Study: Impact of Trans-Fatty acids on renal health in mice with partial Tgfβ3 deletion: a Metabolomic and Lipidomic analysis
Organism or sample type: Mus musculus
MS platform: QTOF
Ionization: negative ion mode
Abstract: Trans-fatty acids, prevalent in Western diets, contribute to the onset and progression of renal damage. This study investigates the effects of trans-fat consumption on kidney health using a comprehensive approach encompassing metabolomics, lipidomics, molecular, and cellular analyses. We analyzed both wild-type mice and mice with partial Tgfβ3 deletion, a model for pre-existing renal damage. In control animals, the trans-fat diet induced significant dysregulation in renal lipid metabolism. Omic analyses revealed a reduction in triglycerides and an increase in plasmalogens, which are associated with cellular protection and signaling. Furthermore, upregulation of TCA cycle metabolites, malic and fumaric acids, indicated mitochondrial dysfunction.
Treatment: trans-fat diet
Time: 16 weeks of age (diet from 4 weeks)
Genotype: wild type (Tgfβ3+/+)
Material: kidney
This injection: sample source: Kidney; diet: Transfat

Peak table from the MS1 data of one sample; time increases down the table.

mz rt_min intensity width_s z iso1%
1194.922 32.93 1.4e3 115 - -
250.145 32.93 1.2e3 37 - -
1026.942 32.93 8.7e2 33 - -
191.931 32.93 8.7e2 26 - -
1024.944 32.95 1.0e3 25 - -
139.004 32.95 9.0e2 11 - -
452.922 32.97 3.5e3 32 - -
520.909 32.97 3.4e3 29 - -
157.010 32.97 1.1e3 13 - -
892.946 32.97 1.0e3 708 - -
738.959 32.97 9.1e2 26 - -
588.897 32.98 3.2e3 31 - -
802.814 32.98 1.1e3 32 - -
371.900 32.98 1.0e3 36 - -
188.933 32.98 9.8e2 14 - -
792.859 33.00 1.2e3 31 - -
906.947 33.00 9.1e2 156 - -
665.842 33.00 8.8e2 35 - -
1074.928 33.02 9.5e2 34 - -
462.879 33.03 1.9e3 38 - -
464.879 33.03 9.9e2 34 - -
272.865 33.03 9.4e2 18 - -
526.975 33.03 8.9e2 79 - -
597.855 33.03 8.8e2 32 - -
530.867 33.07 1.2e3 42 - -
1023.975 33.08 2.6e3 787 - -
396.894 33.08 2.4e3 32 - -
876.953 33.08 1.3e3 89 - -
476.830 33.08 9.1e2 24 - -
600.855 33.08 8.8e2 23 - -
160.986 33.10 1.7e3 8 - -
260.917 33.10 1.0e3 32 - -
668.840 33.10 9.9e2 29 - -
1024.948 33.10 9.3e2 22 - -
219.952 33.10 8.7e2 14 - -
412.970 33.12 1.8e3 44 - -
91.921 33.12 9.7e2 10 - -
192.929 33.13 2.0e3 34 - -
598.853 33.13 1.6e3 36 - -
258.916 33.15 2.9e3 38 - -
330.898 33.15 1.4e3 38 - -
718.852 33.15 1.1e3 111 - -
644.855 33.15 9.7e2 10 - -
666.840 33.17 1.6e3 36 - -
734.827 33.17 1.4e3 33 - -
926.949 33.17 1.2e3 40 - -
326.903 33.18 3.8e3 38 - -
398.888 33.18 1.5e3 39 - -
976.946 33.18 1.2e3 39 - -
806.973 33.18 1.1e3 34 - -
148.918 33.18 1.0e3 36 - -
132.978 33.18 9.4e2 5 - -
576.861 33.20 9.4e2 16 - -
328.904 33.22 2.1e3 34 - -
626.970 33.23 1.3e3 77 - -
262.912 33.23 9.5e2 36 - -
119.932 33.23 9.2e2 37 - -
474.976 33.23 8.9e2 15 - -
826.956 33.25 1.4e3 234 - -
203.973 33.27 1.0e3 33 - -
440.888 33.30 1.2e3 13 - -
196.921 33.32 1.3e3 35 - -
362.971 33.33 1.6e3 42 - -
188.946 33.35 1.2e3 11 - -
349.904 33.38 1.3e3 10 - -
118.980 33.40 1.1e3 49 - -
217.952 33.40 1.1e3 90 - -
444.905 33.40 8.8e2 5 - -
472.836 33.42 1.2e3 5 - -
129.937 33.42 1.2e3 11 - -
660.822 33.42 1.0e3 30 - -
644.849 33.42 1.0e3 10 - -
756.958 33.42 9.0e2 50 - -
335.862 33.43 3.2e3 7 - -
456.862 33.43 2.1e3 11 - -
336.861 33.43 2.0e3 5 - -
207.968 33.43 1.6e3 50 - -
524.849 33.43 1.3e3 15 - -
187.942 33.43 1.3e3 26 - -
592.836 33.43 1.2e3 16 - -
471.837 33.43 1.2e3 15 - -
163.978 33.43 1.1e3 36 - -
322.886 33.45 3.1e3 10 - -
116.987 33.45 2.7e3 10 - -
303.912 33.45 2.6e3 7 - -
142.944 33.45 2.1e3 17 - -
144.943 33.45 1.8e3 33 - -
654.807 33.45 1.5e3 6 - -
508.876 33.45 1.5e3 9 - -
334.866 33.45 1.4e3 9 - -
440.907 33.45 1.4e3 6 - -
86.953 33.45 1.2e3 38 - -
424.911 33.45 1.2e3 8 - -
576.864 33.45 1.1e3 12 - -
670.781 33.45 1.0e3 6 - -
492.907 33.45 9.8e2 30 - -
136.863 33.47 2.5e3 9 - -
178.951 33.47 2.4e3 7 - -
388.874 33.47 2.4e3 10 - -
306.912 33.47 2.3e3 10 - -
